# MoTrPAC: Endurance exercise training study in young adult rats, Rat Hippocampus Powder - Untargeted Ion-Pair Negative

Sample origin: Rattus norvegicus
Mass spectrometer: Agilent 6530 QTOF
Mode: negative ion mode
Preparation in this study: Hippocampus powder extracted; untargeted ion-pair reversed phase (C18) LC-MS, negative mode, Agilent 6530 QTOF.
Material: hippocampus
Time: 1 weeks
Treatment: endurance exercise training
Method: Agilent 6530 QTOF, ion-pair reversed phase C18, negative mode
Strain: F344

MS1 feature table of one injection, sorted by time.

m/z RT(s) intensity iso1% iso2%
711.029 559 3.8e3 - -
798.065 559 2.1e3 38 -
705.014 559 1.2e3 - -
973.117 559 1.1e3 - -
648.033 559 9.5e2 - -
1197.051 560 2.4e3 - -
1177.199 560 1.9e3 73 -
650.029 560 1.7e3 - -
934.093 560 1.4e3 70 -
685.004 560 1.2e3 - -
1191.034 560 1.0e3 - -
984.997 560 9.6e2 - -
133.014 561 2.6e3 - -
1054.018 561 1.9e3 - -
912.111 561 1.6e3 - -
787.114 562 3.0e3 - -
1178.119 562 1.4e3 - -
1003.070 562 1.2e3 - -
997.056 562 1.1e3 - -
1024.122 562 9.7e2 - -
981.087 563 4.3e3 27 -
706.000 563 4.2e3 46 -
823.082 563 2.0e3 - -
778.044 563 1.9e3 - -
810.171 563 1.5e3 - -
664.975 563 1.4e3 - -
643.118 565 3.6e3 26 -
819.072 565 2.8e3 43 -
994.115 565 2.4e3 - -
644.029 565 9.6e2 - -
841.056 566 1.4e3 - -
1036.315 566 9.9e2 - -
742.114 567 3.1e3 24 -
580.056 567 2.4e3 - -
1016.096 567 2.2e3 34 -
953.136 567 2.1e3 61 -
732.068 567 1.9e3 33 -
975.118 567 1.5e3 94 -
1038.084 567 1.4e3 - -
325.071 567 1.4e3 - -
890.133 567 1.3e3 52 -
800.030 567 1.3e3 - -
997.093 567 1.1e3 - -
582.054 567 1.0e3 - -
726.032 567 9.9e2 - -
302.099 568 4.5e3 - -
1095.043 568 3.9e3 45 -
931.161 568 2.8e3 47 -
346.056 568 2.3e3 - -
764.089 568 1.8e3 - -
477.147 568 1.1e3 - -
284.090 568 1.1e3 - -
755.108 568 1.0e3 - -
847.068 568 9.4e2 - -
521.106 569 2.5e3 29 -
499.130 570 2.3e3 - -
505.061 570 2.0e3 - -
88.041 570 1.7e3 - -
1044.093 570 1.4e3 - -
759.113 571 1.6e3 - -
799.067 571 1.4e3 - -
708.105 571 1.3e3 38 -
1176.114 571 1.0e3 - -
546.105 571 9.9e2 - -
1004.116 572 4.3e3 40 -
1000.110 572 3.8e3 36 -
612.065 572 2.2e3 44 -
1026.099 572 1.6e3 - -
998.101 572 1.6e3 - -
740.116 572 1.5e3 66 -
1040.052 572 1.3e3 - -
435.119 572 1.3e3 - -
710.041 572 1.3e3 61 -
907.069 572 1.3e3 - -
602.039 572 1.1e3 - -
978.123 572 9.9e2 - -
1028.105 573 3.8e3 41 18
130.051 573 2.8e3 - -
415.035 573 2.8e3 25 -
387.043 573 2.7e3 - -
937.148 573 2.0e3 42 -
1177.153 573 1.9e3 55 -
543.086 573 1.8e3 - -
1020.088 573 1.3e3 - -
905.130 573 1.2e3 - -
653.079 574 2.5e3 - -
831.079 574 1.1e3 - -
273.966 574 1.1e3 - -
702.090 574 1.0e3 - -
456.048 575 3.6e3 22 -
610.058 575 1.9e3 - -
281.001 575 1.5e3 - -
397.086 575 1.4e3 - -
450.031 575 1.2e3 - -
478.031 576 1.9e3 - -
675.062 576 1.5e3 - -
673.052 576 1.2e3 - -
777.077 577 4.1e3 30 -
1169.126 577 2.2e3 - -
974.104 577 2.2e3 - -
